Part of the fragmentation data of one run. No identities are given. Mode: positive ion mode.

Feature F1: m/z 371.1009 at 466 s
95.090:3 147.064:3 149.044:12 150.048:6 151.026:4 161.097:3 167.055:9 169.039:4 225.046:4 228.235:14 248.984:4 250.971:12 255.220:3 265.017:4 266.998:95 267.996:24 268.980:22 269.980:7 270.973:4 281.024:4 281.053:36 282.050:7 283.036:14 284.029:4 285.009:100 285.969:3 286.009:20 287.005:11 299.061:37 300.060:10 303.032:4 310.314:8 330.322:4 355.069:5 356.068:6 357.064:3

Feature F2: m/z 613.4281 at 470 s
111.116:1 137.010:1 149.133:1 153.004:1 155.016:1 163.071:1 171.013:1 199.054:1 207.101:1 213.116:1 225.109:1 247.116:1 247.239:1 264.126:1 281.180:1 284.294:17 285.297:3 286.010:1 294.124:1 299.067:1 308.143:1 310.155:1 310.281:1 317.220:1 325.044:1 331.169:1 331.273:1 333.275:1 356.303:1 428.366:1 449.225:1 595.546:1 596.507:1 611.406:2 611.517:1 613.427:100

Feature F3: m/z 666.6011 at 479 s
118.998:4 121.013:64 122.013:5 123.011:6 137.009:62 138.007:4 139.006:4 153.004:48 154.005:10 155.020:25 156.022:4 156.998:4 171.014:100 172.016:8 173.014:5 266.995:3 351.296:3 373.295:15 374.297:6 389.287:7 391.303:71 392.305:22 393.303:12 407.296:3 523.465:14 524.472:5 622.033:15 625.566:12 626.574:3 627.578:3 643.583:21 644.584:8 645.579:5 663.405:5 664.405:3 664.600:3

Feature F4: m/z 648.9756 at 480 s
97.067:12 117.092:100 118.095:10 121.016:8 139.010:9 152.057:7 155.001:14 171.016:14 173.012:10 175.136:74 176.136:10 233.177:37 234.175:7 251.175:8 291.216:10 315.223:7 319.257:7 320.293:10 324.324:14 349.258:9 367.267:8 391.311:8 392.303:13 393.304:14 394.303:14 506.451:16 507.457:8 509.449:9 553.394:7 627.577:10 628.409:7 645.446:12 645.584:13 646.448:18 646.584:10 647.431:23

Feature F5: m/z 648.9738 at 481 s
99.082:5 108.088:6 115.077:30 117.091:100 118.092:6 121.013:7 121.102:7 146.114:6 153.005:8 155.005:6 157.124:8 171.015:9 173.016:15 175.133:71 176.133:13 233.174:65 234.175:12 291.213:11 309.227:7 320.295:22 321.292:7 350.268:6 374.283:7 392.308:19 393.295:18 394.301:11 425.311:5 426.231:5 506.455:14 510.450:6 627.577:5 645.443:9 645.599:11 646.443:10 646.583:7 647.410:16

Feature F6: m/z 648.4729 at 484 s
108.089:7 115.077:21 117.091:100 118.093:11 121.014:13 122.011:8 123.014:7 137.008:11 153.005:16 155.020:7 157.128:16 171.013:16 173.013:9 175.135:78 176.137:6 233.175:53 234.176:10 291.217:14 310.313:8 324.328:33 349.270:8 362.346:8 363.345:9 374.300:10 391.308:10 392.308:27 393.305:40 394.299:7 506.461:8 586.404:7 590.397:7 644.600:6 645.447:10 645.590:26 646.427:23 646.592:17

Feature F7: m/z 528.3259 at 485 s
103.056:9 105.070:100 115.058:5 131.085:9 137.059:4 145.056:5 147.045:4 147.115:9 165.073:5 167.082:7 181.064:4 181.110:7 185.080:14 191.080:5 195.076:9 202.098:4 209.133:100 210.135:40 211.061:6 225.109:4 225.134:4 251.144:29 252.143:5 301.106:4 302.163:8 329.195:13 330.186:6 355.210:4 359.130:4 360.337:5 362.066:51 363.073:9 364.070:5 405.216:6 428.350:4 526.395:6

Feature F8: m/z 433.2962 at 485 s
120.080:54 121.089:10 137.006:12 147.118:10 153.004:9 153.044:10 164.986:46 165.986:12 166.087:18 167.991:13 179.001:100 179.999:29 180.981:38 181.981:20 182.997:15 183.996:9 192.981:11 194.996:71 195.994:19 196.977:15 197.013:58 198.010:13 198.992:33 199.990:12 210.985:16 211.991:16 213.005:35 214.987:53 229.002:92 230.002:17 231.014:11 247.013:15 249.080:25 267.090:11 283.090:19 433.302:19

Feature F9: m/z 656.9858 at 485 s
97.066:22 114.060:15 115.075:25 117.092:100 118.095:14 175.133:77 186.123:20 197.119:18 215.164:16 233.172:63 255.160:17 291.225:20 313.196:39 331.209:19 332.305:16 343.206:13 363.270:16 371.242:29 389.251:35 429.293:13 447.294:45 487.325:19 505.334:32 516.447:19 545.359:19 561.365:17 563.375:52 619.415:20 621.419:18 643.576:13 654.448:15 654.572:29

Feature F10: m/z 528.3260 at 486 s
103.055:5 105.069:100 105.100:7 106.073:11 111.076:5 131.091:4 137.097:4 140.079:4 147.058:4 147.082:7 147.114:4 165.069:6 167.071:15 168.069:7 178.990:4 181.065:6 185.080:66 186.084:9 195.082:12 196.081:5 209.133:65 210.133:6 223.116:5 251.141:17 269.025:5 287.138:5 311.290:5 329.186:13 360.330:4 362.066:49 363.066:9 405.220:7 458.324:5 489.550:4 508.458:4 526.220:4

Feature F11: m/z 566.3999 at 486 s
97.031:4 105.070:18 105.089:4 111.120:3 119.079:5 163.057:4 179.183:3 187.144:3 191.143:100 192.143:9 196.075:3 235.124:3 239.146:27 240.146:7 241.149:3 295.205:6 296.218:3 336.732:3 351.266:8 362.306:3 399.268:38 400.268:14 401.285:3 411.273:4 415.259:5 420.352:4 429.278:4 466.115:3 508.527:3 549.508:3 551.529:3 563.421:3 564.361:4 564.395:5 564.561:3 566.396:4

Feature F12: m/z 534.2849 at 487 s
111.081:13 112.113:10 119.083:11 121.064:9 133.102:12 159.116:9 167.997:10 175.114:8 178.968:9 187.033:10 191.181:8 194.198:9 211.066:9 214.082:9 215.144:14 216.140:10 221.147:10 223.121:11 228.999:14 249.017:12 254.196:8 294.134:10 335.211:13 363.172:9 364.267:9 379.222:8 420.239:13 475.303:13 490.375:9 516.315:9 517.438:10 531.769:8 532.283:9 532.341:9 532.382:15 534.287:100

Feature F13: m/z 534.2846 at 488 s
107.086:61 133.084:78 138.978:56 144.019:62 148.120:45 165.125:55 169.006:50 169.159:53 172.144:49 194.088:44 204.087:51 204.985:56 206.088:43 211.060:74 216.139:49 223.147:43 235.168:58 247.204:47 248.024:55 249.025:47 251.148:45 279.169:49 281.134:53 335.209:100 340.024:48 343.210:50 349.140:43 375.232:45 407.210:44 453.359:57 473.342:44 475.297:46 476.295:60 531.396:57 532.400:62 532.483:51

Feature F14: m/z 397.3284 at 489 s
105.069:5 109.098:4 115.957:3 121.102:3 128.062:6 135.081:4 146.101:3 148.073:5 151.145:4 157.070:4 157.122:3 159.114:9 164.076:4 165.133:4 175.015:8 183.118:4 197.132:3 199.149:6 211.153:4 217.198:3 220.215:3 243.262:3 249.121:4 249.188:3 254.099:4 260.020:4 267.193:4 285.107:6 303.220:4 312.324:3 325.238:3 331.293:3 336.325:3 350.290:4 380.309:5 397.326:100

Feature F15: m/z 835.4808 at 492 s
107.082:1 110.100:1 167.085:2 207.111:1 231.139:1 303.181:2 319.214:1 325.212:1 358.327:2 360.658:1 368.215:1 397.286:1 405.211:1 427.254:1 429.287:1 436.268:1 463.343:1 465.397:1 470.331:1 474.346:1 477.312:1 481.278:1 482.369:2 497.329:1 504.310:1 547.378:1 593.282:1 661.428:1 705.565:1 718.482:1 772.101:1 772.496:2 831.591:1 832.537:1 832.670:1 835.482:100

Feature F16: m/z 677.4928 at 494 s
95.085:2 99.080:4 108.086:3 109.099:4 115.075:7 117.090:55 118.095:3 123.118:3 157.122:5 175.132:48 176.137:2 177.137:3 233.175:23 234.179:3 239.231:2 268.258:3 291.219:5 299.258:2 309.227:3 311.294:5 349.266:4 367.272:3 535.476:3 537.487:100 538.493:38 539.494:6 617.401:4 674.440:2 675.410:3 675.457:4

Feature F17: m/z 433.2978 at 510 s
149.020:6 164.988:36 165.984:8 179.002:100 180.001:16 180.981:38 182.994:8 183.994:5 194.997:80 195.997:19 196.976:20 197.012:45 198.014:17 198.990:46 199.994:6 210.992:22 213.007:62 214.007:14 214.986:43 215.990:9 217.003:6 229.001:62 230.001:12 231.015:8 233.001:7 247.014:21 249.077:18 263.093:7 265.070:8 267.091:18 268.088:6 283.082:14 284.080:5 393.302:7 431.175:9 431.341:7

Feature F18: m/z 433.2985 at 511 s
145.106:5 149.023:8 164.987:55 165.994:7 179.002:100 179.999:22 180.984:42 182.982:8 183.000:5 194.997:64 195.061:5 196.004:5 196.979:19 197.012:82 197.969:11 198.013:9 198.992:26 210.991:19 213.007:44 214.004:8 214.987:40 229.004:58 230.004:21 231.000:19 232.996:7 247.012:9 249.076:11 263.091:9 264.094:6 265.070:5 267.094:9 281.072:6 281.108:8 283.090:8 431.182:27 433.300:13

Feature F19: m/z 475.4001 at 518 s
95.094:10 104.984:9 107.969:9 115.077:8 121.013:66 137.009:57 153.005:68 154.087:7 155.018:8 167.995:16 171.016:100 172.014:19 173.010:12 178.999:7 197.013:11 199.019:7 205.113:18 212.115:7 214.013:7 221.046:7 223.117:10 229.002:14 232.992:8 235.202:7 243.017:8 273.155:7 292.198:7 324.145:8 346.978:8 363.172:8 391.309:21 392.321:7 395.089:15 433.305:16 473.264:8 473.395:7

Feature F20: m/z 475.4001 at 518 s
112.112:14 121.013:87 122.017:13 137.008:64 138.009:27 153.004:100 154.007:20 155.021:39 155.050:8 157.000:9 161.043:9 167.991:36 171.013:93 172.039:11 172.121:9 179.000:17 180.981:8 189.174:8 190.049:9 196.977:9 197.016:8 199.154:11 205.108:26 221.108:12 223.119:30 224.121:14 229.000:27 239.107:20 251.082:8 310.269:8 324.139:8 373.295:9 391.315:11 434.300:10 473.345:8 475.394:11

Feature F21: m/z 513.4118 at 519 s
103.055:1 121.098:1 123.115:2 147.080:2 156.072:1 159.120:3 161.129:3 167.996:2 189.127:2 205.105:1 209.135:2 223.111:2 237.129:12 253.224:1 263.068:2 265.179:2 278.163:2 279.178:6 291.175:5 293.189:14 294.190:2 295.216:1 331.146:1 349.258:3 355.190:2 356.112:3 356.154:1 358.107:1 404.117:3 412.176:4 458.161:5 459.160:2 467.319:1 511.357:2 511.395:3 513.412:100

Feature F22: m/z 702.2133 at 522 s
147.066:4 149.046:5 167.055:5 207.034:7 223.065:40 224.065:6 225.045:17 267.001:14 268.001:4 281.053:27 282.052:5 283.047:4 285.011:27 286.012:5 287.009:4 297.084:9 299.064:36 300.063:8 301.060:5 341.021:30 342.021:13 343.015:5 355.071:100 356.071:35 357.069:19 359.028:30 360.029:8 361.032:5 371.101:18 372.104:8 373.092:4 429.090:23 430.089:10 431.090:4 445.125:5 563.503:3

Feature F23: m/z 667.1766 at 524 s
147.069:26 149.047:18 167.055:23 168.056:9 207.034:13 208.036:11 221.085:42 225.051:17 226.039:10 239.096:53 270.240:8 281.053:22 285.013:20 294.137:17 299.062:30 299.264:8 312.145:10 324.995:19 339.327:8 341.018:96 342.018:28 343.003:15 355.071:33 357.070:8 359.031:100 360.026:20 361.028:15 429.085:17 430.086:10 498.099:19 504.204:31 522.481:43 523.484:54 524.482:20 622.027:8 665.457:10

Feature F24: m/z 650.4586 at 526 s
99.081:19 113.126:9 115.074:19 117.092:16 145.072:10 157.122:100 158.126:20 166.090:9 175.137:13 177.086:9 191.178:11 215.166:52 233.175:14 249.145:11 250.142:12 273.197:13 281.173:13 295.185:17 309.202:16 315.187:9 371.247:10 372.254:9 411.269:18 429.285:40 487.316:19 488.321:14 495.441:9 507.436:30 508.429:9 510.455:12 528.364:14 545.362:18 585.392:10 603.395:16 647.464:9 650.459:31

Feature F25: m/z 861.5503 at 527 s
149.058:7 163.113:13 199.965:4 219.174:4 264.266:6 267.122:6 365.196:3 378.184:2 415.175:100 416.181:17 417.184:5 441.304:6 471.236:74 472.239:20 527.299:78 528.303:24 529.303:5 563.227:26 564.235:8 581.236:14 582.244:8 583.360:6 584.364:2 619.292:17 620.288:4 637.304:11 675.350:14 676.354:8 731.412:7 731.467:3 732.423:9 786.533:4 800.539:7 858.182:4 859.187:6 861.553:12

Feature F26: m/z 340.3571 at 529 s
130.158:15 181.153:3 200.207:3 228.239:24 254.139:2 256.261:34 257.260:5 258.263:3 284.292:39 285.304:8 288.243:4 295.210:4 326.190:4 338.304:5 338.346:50 340.353:100

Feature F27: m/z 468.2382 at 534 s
147.080:2 161.131:5 167.993:2 172.124:2 175.021:3 175.111:3 184.170:4 189.129:100 190.131:14 232.174:2 245.187:5 282.282:2 301.249:4 310.314:6 356.113:6 357.125:4 412.177:40 413.180:9 414.173:2 468.237:11

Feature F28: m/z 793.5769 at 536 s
97.064:2 99.080:5 115.075:17 117.091:92 118.093:3 137.113:3 146.113:6 157.124:5 159.141:3 175.133:100 176.137:14 204.156:8 215.159:3 217.108:3 231.158:4 233.175:62 234.177:11 291.216:17 292.223:4 309.222:6 310.226:3 318.220:2 349.257:8 367.261:4 380.165:2 407.299:9 551.514:3 789.546:2 790.542:3

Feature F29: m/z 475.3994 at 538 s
109.104:4 119.088:3 121.014:30 122.016:6 123.010:3 134.099:3 137.010:16 138.009:3 139.002:7 139.022:3 149.134:5 153.005:32 155.017:8 157.015:3 167.995:5 171.014:47 171.089:3 172.016:8 172.991:4 173.016:4 173.140:3 177.008:3 205.109:10 206.118:3 223.118:10 228.993:3 231.212:3 239.118:8 253.049:9 310.245:3 310.310:100 310.374:3 311.311:22 363.171:4 377.247:4 458.382:4

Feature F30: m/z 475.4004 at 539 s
121.015:83 121.998:5 123.079:4 133.101:8 137.010:66 137.047:8 139.024:11 148.075:5 153.004:39 155.023:22 156.016:7 167.104:5 167.994:8 171.014:100 172.015:12 172.985:5 183.012:4 199.015:5 205.111:9 223.118:16 224.126:6 228.998:5 239.110:7 253.044:7 256.263:4 307.109:8 309.105:5 310.312:41 311.315:17 333.251:5 353.271:4 389.253:4 392.309:5 473.348:10 473.425:4 475.395:13

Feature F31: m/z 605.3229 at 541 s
117.074:2 124.089:2 128.118:2 128.925:10 130.939:3 138.838:3 156.080:2 161.138:2 168.000:3 170.971:100 171.081:2 171.976:4 172.967:7 177.086:3 180.997:3 181.046:62 182.049:11 183.038:4 189.129:5 191.101:3 194.927:10 203.100:3 213.016:18 279.138:3 322.165:2 323.205:3 340.085:2 391.249:2 396.145:17 397.150:5 398.141:5 474.288:2 557.501:3 603.320:3 603.461:8 603.564:3

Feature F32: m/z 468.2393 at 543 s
97.099:28 121.105:11 137.031:9 144.096:8 147.079:11 147.115:23 161.077:11 161.130:9 162.104:9 167.998:20 175.014:12 175.059:12 175.113:18 175.145:11 187.148:10 189.127:100 190.134:14 191.145:16 203.145:14 203.185:8 206.201:8 207.213:8 215.046:8 218.163:9 221.187:8 245.189:21 268.310:9 289.288:8 292.209:9 316.083:14 356.111:22 412.182:28 413.184:9 465.424:20 466.441:9 468.240:92

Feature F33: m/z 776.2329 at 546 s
149.045:6 167.054:5 207.035:4 223.064:30 224.066:5 225.044:13 227.039:3 266.997:12 267.999:5 281.052:26 282.053:6 285.009:24 286.012:6 287.006:4 297.083:8 299.061:36 300.062:10 301.059:4 341.018:20 342.016:6 343.011:3 355.070:100 356.070:31 357.069:20 359.029:25 360.030:7 361.024:5 371.104:20 372.104:8 373.097:6 415.037:6 429.090:19 430.095:8 431.088:3 445.121:6 446.118:3

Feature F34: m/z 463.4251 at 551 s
95.963:5 98.981:8 105.068:4 124.023:4 149.025:4 179.107:3 199.155:4 204.138:4 209.115:3 223.069:6 225.039:3 232.239:4 235.955:3 238.164:3 238.184:4 247.167:3 248.986:4 256.262:100 257.268:25 258.276:5 267.005:5 270.182:3 281.323:4 295.199:4 299.286:4 309.224:2 331.260:3 338.345:69 339.308:3 339.348:19 360.249:2 402.320:4 442.028:3 444.373:5 461.390:3 461.420:3

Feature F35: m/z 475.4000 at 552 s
97.101:9 104.974:7 105.069:12 119.008:7 119.090:8 121.015:87 122.012:7 123.007:7 135.113:9 137.008:63 138.012:12 139.082:7 150.100:8 151.077:7 153.003:62 153.111:8 154.002:11 155.019:52 156.022:9 159.120:11 165.094:8 167.996:23 169.036:8 171.015:100 177.130:10 205.108:13 221.108:11 223.120:25 226.133:7 239.110:14 346.318:9 373.293:18 391.306:20 400.164:8 473.373:10 475.405:18

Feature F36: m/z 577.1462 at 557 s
159.118:3 165.978:8 173.102:4 173.133:7 187.112:61 188.116:5 201.165:9 215.179:9 216.185:2 228.155:2 229.159:6 243.176:29 244.184:5 261.131:8 262.138:2 282.280:6 296.258:3 310.315:3 324.293:8 326.103:2 340.083:2 354.098:17 355.104:4 382.164:3 410.160:100 411.162:32 412.159:8 577.143:20

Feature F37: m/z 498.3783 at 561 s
95.089:11 103.056:7 105.044:5 114.066:5 121.014:94 121.077:6 122.015:10 123.009:10 129.070:50 135.026:7 137.010:74 137.041:54 138.011:10 138.029:5 139.047:7 153.004:66 154.004:19 155.020:28 157.023:6 163.060:11 171.015:100 172.015:19 178.039:5 205.111:11 207.116:86 208.117:16 221.100:10 223.116:32 224.106:6 239.116:17 241.106:23 242.107:6 391.302:6 391.322:6 392.311:7 475.412:6

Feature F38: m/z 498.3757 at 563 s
105.032:8 105.070:3 119.002:3 121.014:26 121.054:3 122.010:6 122.995:4 123.006:3 129.070:57 130.076:11 135.032:5 137.008:16 137.043:88 137.069:3 138.047:10 139.007:4 139.036:8 152.153:3 153.003:26 155.022:21 163.058:22 171.014:69 172.013:8 173.016:4 199.966:3 205.108:3 207.068:3 207.118:100 208.120:21 210.125:3 223.116:9 239.115:7 241.104:10 242.109:3 373.296:5 496.405:4

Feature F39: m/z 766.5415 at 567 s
99.083:7 115.074:8 117.091:6 157.123:100 175.133:12 177.120:12 206.137:14 215.163:22 216.165:10 233.177:23 234.177:7 262.141:5 273.209:11 290.141:8 291.209:5 308.150:38 326.165:9 371.237:15 429.278:6 453.217:6 485.307:6 487.325:5 545.365:10 546.368:5 585.395:6 598.474:6 643.438:8 660.425:6 705.495:7 706.505:7 719.524:16 762.492:8 762.530:5 763.017:7 763.518:11 764.705:6

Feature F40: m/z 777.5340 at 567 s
157.125:13 170.966:1 177.118:3 206.144:3 213.136:2 215.164:4 223.139:1 273.207:2 295.203:1 297.082:2 319.167:2 353.222:2 356.069:2 357.063:1 405.669:2 429.290:2 453.215:3 469.319:2 579.386:2 593.340:2 593.381:4 594.373:2 603.540:5 604.546:4 611.335:2 612.425:2 633.582:2 719.513:24 720.523:12 721.540:2 767.572:1 774.527:2 774.589:2 775.526:4 775.556:4 777.536:100

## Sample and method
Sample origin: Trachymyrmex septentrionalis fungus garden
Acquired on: maXis
Latitude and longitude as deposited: 33.01 N, 81.90 W
Extract: dichloromethane-methanol 2:1
Method: reverse phase C18, ESI positive, maXis Q-TOF
Material: fungus garden
Project: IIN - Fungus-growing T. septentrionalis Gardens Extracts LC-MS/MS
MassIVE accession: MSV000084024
